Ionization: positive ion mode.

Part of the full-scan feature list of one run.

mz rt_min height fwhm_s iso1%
146.166 0.70 2.4e2 5 8
151.037 0.71 1.6e2 4 -
114.990 0.71 1.6e2 4 -
110.004 0.72 7.3e2 4 -
223.989 0.72 3.5e2 4 -
198.940 0.72 3.0e2 4 18
200.972 0.72 2.9e2 4 -
111.011 0.72 2.6e2 5 -
112.008 0.72 2.4e2 4 -
182.964 0.72 2.3e2 4 -
125.988 0.72 1.8e2 4 -
128.021 0.72 1.7e2 5 -
114.102 0.74 3.8e2 3 -
131.129 0.74 3.6e2 6 -
886.507 0.78 4.3e2 3 -
968.471 0.78 3.3e2 2 -
1136.393 0.78 2.4e2 3 -
546.716 0.78 1.8e2 3 -
1144.347 0.78 1.8e2 2 -
628.675 0.78 1.8e2 3 -
290.843 0.79 3.2e3 4 -
206.881 0.79 1.8e3 3 -
542.718 0.79 1.3e3 3 -
292.845 0.79 1.0e3 4 -
458.760 0.79 9.7e2 4 -
632.636 0.79 8.6e2 3 -
716.594 0.79 8.3e2 2 -
544.717 0.79 7.6e2 3 -
718.592 0.79 6.5e2 2 -
208.886 0.79 6.2e2 4 -
800.551 0.79 5.9e2 2 -
634.635 0.79 5.4e2 2 -
548.679 0.79 5.3e2 3 -
464.718 0.79 5.0e2 3 -
802.553 0.79 4.9e2 3 -
460.760 0.79 4.7e2 3 -
884.509 0.79 4.3e2 3 -
382.761 0.79 3.7e2 3 -
806.518 0.79 3.6e2 3 -
550.677 0.79 3.3e2 3 -
626.676 0.79 2.9e2 3 -
976.431 0.79 2.3e2 2 -
374.804 0.79 2.0e2 3 -
972.462 0.79 2.0e2 2 -
1060.388 0.79 1.8e2 2 -
291.853 0.79 1.6e2 3 -
122.923 0.80 1.1e3 4 -
638.602 0.80 3.3e2 3 -
724.557 0.80 2.9e2 3 -
124.925 0.80 2.4e2 4 -
922.492 0.80 1.6e2 3 -
418.724 0.80 3.3e2 2 -
208.974 0.80 3.3e2 3 -
790.538 0.80 1.7e2 2 -
181.962 0.81 8.1e2 2 -
112.897 0.81 4.4e2 2 -
418.946 0.81 2.9e2 2 -
114.895 0.81 2.3e2 2 -
213.075 0.82 4.4e2 3 -
296.064 0.83 5.6e2 2 -
139.915 0.83 4.7e2 2 -
323.938 0.83 3.3e2 2 -
222.030 0.83 1.9e2 4 -
147.077 0.84 3.6e2 3 -
258.109 0.84 2.9e2 3 -
130.048 0.85 5.2e2 4 -
104.101 0.85 6.7e2 4 -
148.061 0.86 3.0e2 3 10
455.109 0.89 2.2e2 3 -
263.015 0.91 4.6e2 9 -
516.999 0.91 3.4e2 2 -
323.071 0.91 1.8e2 2 -
458.176 0.92 1.2e3 2 24
117.073 0.92 4.2e2 3 -
859.104 0.92 2.3e2 2 -
175.116 0.92 2.0e2 6 -
382.077 0.93 7.2e2 4 -
543.114 0.93 5.9e2 3 -
383.075 0.93 5.7e2 4 17
723.176 0.93 5.5e2 2 -
325.108 0.93 2.7e2 2 -
783.197 0.93 2.5e2 2 -
1065.283 0.93 2.2e2 3 -
261.037 0.93 2.2e2 2 -
256.081 0.93 1.8e2 2 -
127.041 0.93 1.8e2 3 -
279.045 0.93 1.7e2 3 -
786.071 0.94 1.8e2 3 -
664.098 0.95 3.4e2 4 32
808.061 0.95 2.1e2 3 25
465.957 0.96 4.0e2 5 -
309.093 1.16 2.4e2 10 -
130.085 1.30 4.0e2 3 -
118.086 1.30 2.4e2 3 -
308.073 1.45 2.1e3 6 -
1004.186 1.45 2.3e2 6 38
309.092 1.46 6.4e2 9 -
179.049 1.46 3.8e2 8 10
310.087 1.47 3.8e2 8 19
310.093 1.62 2.0e2 10 -
148.043 1.64 1.8e2 9 9
130.040 1.67 1.9e2 10 -
332.129 1.83 5.7e2 3 19
307.074 1.88 3.3e2 4 26
182.082 1.88 2.7e2 4 13
165.055 1.89 1.6e2 4 -
132.101 1.97 3.4e2 3 11
121.064 2.00 2.4e2 4 13
147.044 2.03 5.9e2 3 -
164.075 2.04 1.7e2 3 -
132.100 2.06 3.8e2 4 -
180.089 2.17 2.4e2 2 10
294.096 2.22 2.2e3 4 16
132.042 2.22 1.7e3 4 -
747.085 2.22 5.3e2 4 28
1094.084 2.22 3.1e2 5 51
133.053 2.22 3.0e2 4 -
134.046 2.22 2.2e2 4 8
132.329 2.22 2.1e2 3 -
960.214 2.22 2.1e2 4 -
667.132 2.23 2.1e3 4 28
374.051 2.23 6.6e2 4 18
1040.167 2.23 3.8e2 4 46
1413.207 2.23 1.7e2 3 53
1120.125 2.23 1.6e2 4 -
691.089 2.25 1.7e2 6 42
427.970 2.27 2.2e2 8 -
347.008 2.27 2.3e2 5 -
538.112 2.30 1.7e3 3 27
226.068 2.39 6.0e2 3 -
209.044 2.39 1.8e2 3 -
210.075 2.42 3.3e2 3 -
240.047 2.55 4.3e2 3 -
120.079 2.56 4.5e2 3 -
384.107 2.63 2.6e2 3 18
178.089 2.67 2.5e2 2 -
161.064 2.67 1.7e2 2 -
220.117 2.70 1.6e2 4 -
125.023 2.73 2.6e2 3 -
400.137 2.81 2.1e2 3 -
238.093 2.82 2.2e2 3 -
188.110 2.83 1.8e2 4 -
146.064 2.91 2.3e2 3 9
342.098 3.06 1.7e2 2 -
180.051 3.07 1.6e2 3 -
188.069 3.22 4.2e2 3 19
205.097 3.22 1.9e2 3 -
113.965 3.22 1.6e2 62 -
158.962 3.23 1.9e2 62 -
422.015 3.32 2.3e2 5 -
502.977 3.32 3.2e2 5 -
207.053 3.33 1.4e3 2 -
369.104 3.33 1.2e3 4 23
862.198 3.33 1.0e3 3 25
817.149 3.33 4.7e2 3 42
130.064 3.33 4.5e2 4 -
208.064 3.33 2.6e2 3 -
414.151 3.34 1.9e3 3 26
252.103 3.34 1.5e3 3 -
202.124 3.34 5.9e2 3 -
253.111 3.34 2.9e2 4 -
381.134 3.34 2.5e2 3 22
548.024 3.34 2.3e2 4 -
494.106 3.34 2.1e2 3 25
207.062 3.42 1.9e2 3 -
249.085 3.48 2.1e2 3 -
277.164 3.60 1.7e2 3 -
741.203 3.72 8.9e2 3 34
595.147 3.72 2.4e2 3 26
433.105 3.72 1.7e2 4 -
194.068 3.72 1.6e2 2 -
182.064 3.74 2.9e2 3 12
364.119 3.74 1.6e2 3 -
635.138 3.81 2.0e2 3 -
664.092 3.81 2.0e2 2 -
795.209 3.81 2.0e2 3 -
665.100 3.81 1.8e2 3 34
225.074 3.82 8.2e2 3 17
440.032 3.82 2.7e2 3 -
208.071 3.82 2.6e2 3 -
386.115 3.82 2.2e2 3 -
441.036 3.82 2.0e2 3 -
399.114 3.86 7.9e2 3 23
237.067 3.86 6.4e2 2 16
160.076 3.86 4.1e2 3 13
532.983 3.86 2.0e2 4 -
193.127 3.91 2.3e2 3 -
404.152 3.96 2.1e2 3 -
207.064 3.97 3.6e2 3 -
225.075 3.97 1.9e2 4 -
207.137 4.00 3.1e2 3 19
1343.307 4.14 2.6e2 3 63
595.150 4.25 1.8e3 3 32
433.105 4.25 2.1e2 5 30
236.180 4.33 6.2e2 4 -
235.553 4.33 2.4e2 2 -
443.289 4.40 1.8e2 4 25
399.115 4.44 2.9e2 3 26
160.077 4.44 2.8e2 4 16
237.068 4.44 2.8e2 3 14
799.317 4.45 3.2e2 3 41
207.137 4.55 3.1e2 3 -
440.101 4.55 1.8e2 4 -
225.148 4.55 1.6e2 3 24
579.156 4.59 8.8e2 3 30
433.104 4.59 4.4e2 3 27
436.173 4.79 3.4e2 4 24
441.128 4.79 3.0e2 4 27
207.049 4.87 1.6e3 2 -
1075.132 4.87 1.2e3 3 48
735.065 4.87 8.5e2 4 34
1415.201 4.87 6.4e2 3 66
208.073 4.87 6.3e2 4 20
1045.170 4.87 5.2e2 4 51
698.173 4.87 4.9e2 3 39
323.072 4.87 4.3e2 3 18
1074.127 4.87 3.9e2 4 -
225.076 4.87 3.4e2 4 13
207.481 4.87 3.4e2 3 -
358.108 4.87 3.3e2 4 21
175.039 4.87 2.8e2 4 -
703.129 4.87 2.7e2 4 -
512.195 4.87 2.7e2 4 -
1385.239 4.87 2.0e2 2 -
647.106 4.88 1.7e3 4 34
340.072 4.88 8.5e2 4 -
341.081 4.88 5.2e2 4 18
705.106 4.88 3.2e2 4 32
325.054 4.88 2.5e2 9 24
679.132 4.88 2.1e2 4 68
681.141 4.88 2.0e2 3 -
633.092 4.88 1.7e2 3 33
392.038 4.89 1.8e2 4 -
517.124 4.89 1.7e2 4 -
207.056 4.96 1.4e3 2 -
735.066 4.96 7.0e2 3 35
358.108 4.96 6.0e2 4 20
734.058 4.96 3.4e2 4 -
705.107 4.96 3.2e2 3 -
395.002 4.96 2.9e2 4 -
436.020 4.96 2.1e2 3 -
435.017 4.96 3.4e2 4 -
325.050 4.96 2.3e2 5 21
365.040 4.96 1.6e2 9 -
437.053 5.18 3.5e2 4 30
384.144 5.19 4.5e2 3 22
518.015 5.19 2.4e2 4 24
124.112 5.19 1.7e2 4 15
575.161 5.41 1.0e3 4 35
202.126 5.69 1.7e2 4 -
369.114 5.73 1.7e2 5 18
809.298 5.75 2.6e2 5 46
532.031 5.88 4.2e2 6 -
875.257 5.89 5.7e2 5 40
236.108 5.89 1.5e3 5 -
398.158 5.89 1.3e3 6 23
138.128 5.89 3.4e2 5 14
237.117 5.89 2.6e2 6 -
534.031 5.89 2.3e2 6 28
451.069 5.90 5.8e2 6 35
238.112 5.90 2.4e2 5 -
218.103 5.90 2.3e2 6 17
422.118 5.90 2.0e2 6 -
202.128 5.91 1.7e2 7 -
823.317 6.18 2.3e2 7 48
823.310 6.19 2.1e2 4 52
543.195 6.33 2.6e2 7 33
158.962 8.19 3.0e2 374 -
387.171 8.96 1.5e3 16 32
418.216 8.96 3.4e2 26 -
404.201 8.96 2.9e2 7 26
105.071 8.96 1.9e2 12 11
790.361 8.96 1.7e2 5 51
484.375 12.14 1.7e2 28 -
440.351 12.19 1.6e2 26 -
454.414 14.82 1.8e2 5 -
270.278 14.86 1.8e2 10 24
282.276 14.92 3.3e2 11 26
454.423 14.98 1.7e2 9 -
452.409 14.99 1.7e2 55 -
482.455 15.01 2.3e2 7 -
482.452 15.07 2.5e2 3 -
621.254 15.09 3.4e2 7 36
454.424 15.11 1.8e2 9 -
440.380 15.11 1.7e2 5 -
482.458 15.13 2.5e2 5 -
468.441 15.20 2.5e2 36 -
466.426 15.20 2.2e2 94 38
139.989 15.24 3.3e2 53 -
182.965 15.24 1.8e2 78 -
570.465 15.24 1.6e2 7 -
112.016 15.25 5.7e2 59 -
100.509 15.25 3.2e2 48 -
111.523 15.25 2.2e2 46 -
143.962 15.25 1.9e2 61 -
506.460 15.28 3.1e2 85 -
480.444 15.28 2.7e2 99 -
504.444 15.28 1.9e2 82 -
492.445 15.31 2.4e2 98 -
576.535 15.31 1.9e2 25 -
111.016 15.32 9.4e2 128 -
371.097 15.32 3.7e2 6 -
184.986 15.32 2.7e2 91 -
554.167 15.32 2.0e2 6 51
478.430 15.32 1.9e2 83 -
614.503 15.32 1.9e2 10 -
372.096 15.32 1.6e2 5 -
141.985 15.35 1.7e2 25 -
482.456 15.38 3.1e2 27 -
544.478 15.41 1.6e2 11 -
494.460 15.42 3.2e2 82 -
468.443 15.42 2.2e2 4 -
452.406 15.42 1.7e2 24 -
496.473 15.45 3.4e2 63 -
556.454 15.45 1.6e2 7 -
518.461 15.46 2.2e2 27 -
484.476 15.47 1.9e2 65 38
614.508 15.47 1.9e2 3 -
468.444 15.48 2.1e2 4 -
507.461 15.48 1.6e2 59 -
551.517 15.49 1.7e2 10 -
604.564 15.51 1.8e2 15 -
470.462 15.51 1.7e2 8 -
588.532 15.52 2.0e2 17 -
530.457 15.52 1.6e2 56 -
508.475 15.53 3.8e2 84 -
468.436 15.53 2.2e2 7 -
525.508 15.53 1.6e2 11 -
532.474 15.54 2.5e2 16 -
600.533 15.54 1.6e2 7 -
509.477 15.57 1.8e2 33 -
604.560 15.59 2.0e2 4 -
520.475 15.59 3.2e2 96 53
522.490 15.60 4.0e2 91 -
552.540 15.62 3.0e2 5 -
468.440 15.64 2.1e2 32 -
525.512 15.64 1.6e2 7 -
594.577 15.66 2.2e2 26 -
554.545 15.67 2.3e2 10 -
596.593 15.67 1.8e2 14 41
608.590 15.68 1.8e2 30 51
484.377 15.69 1.8e2 31 -
600.532 15.69 1.7e2 5 -
338.337 15.69 1.6e2 12 27
512.505 15.70 2.3e2 81 36
509.474 15.70 1.8e2 46 -
568.566 15.70 1.8e2 7 -
604.562 15.70 2.3e2 5 -
551.527 15.70 1.9e2 5 -
608.588 15.72 2.0e2 4 -
482.457 15.74 2.6e2 9 -
586.509 15.75 2.0e2 23 -
468.444 15.75 1.9e2 8 44
538.521 15.76 4.0e2 79 -
534.490 15.76 3.5e2 100 -
549.508 15.76 2.0e2 34 -
577.536 15.76 1.6e2 28 -
560.504 15.77 3.0e2 89 -
540.534 15.77 2.9e2 31 42
598.516 15.77 1.6e2 13 -
524.505 15.78 3.8e2 68 -
523.492 15.78 2.1e2 37 -
556.457 15.78 1.8e2 19 -
575.519 15.78 1.6e2 42 -
536.504 15.79 4.5e2 155 -
510.490 15.79 3.7e2 80 46
526.519 15.79 2.5e2 31 -
570.466 15.79 2.4e2 38 -
636.622 15.79 1.6e2 29 -
567.552 15.79 1.6e2 23 -
586.514 15.80 2.1e2 20 -
535.490 15.80 2.0e2 32 -
408.922 15.80 1.9e2 7 25
608.597 15.80 1.9e2 3 -
568.558 15.80 1.8e2 12 -
546.489 15.81 2.9e2 80 -
395.215 15.81 2.4e2 7 -
600.526 15.81 2.0e2 13 -
553.538 15.81 1.7e2 24 -
616.570 15.81 1.7e2 7 -
452.404 15.81 1.6e2 59 -
562.520 15.81 3.9e2 107 -
406.925 15.81 1.6e2 7 27
548.506 15.82 4.1e2 47 -
482.450 15.82 2.8e2 12 -
521.475 15.83 1.9e2 12 -
634.609 15.83 1.8e2 33 -
550.519 15.84 4.4e2 147 -
526.521 15.84 2.7e2 35 43
563.518 15.84 2.0e2 95 -
544.474 15.85 1.7e2 36 -
567.543 15.85 1.6e2 3 -
574.520 15.86 2.9e2 52 -
537.506 15.86 2.3e2 57 -
558.485 15.86 2.0e2 116 -
539.521 15.88 1.8e2 4 -
533.473 15.88 1.6e2 35 -
531.407 15.89 3.3e2 10 -
521.473 15.89 1.7e2 23 -
556.453 15.89 1.7e2 8 -
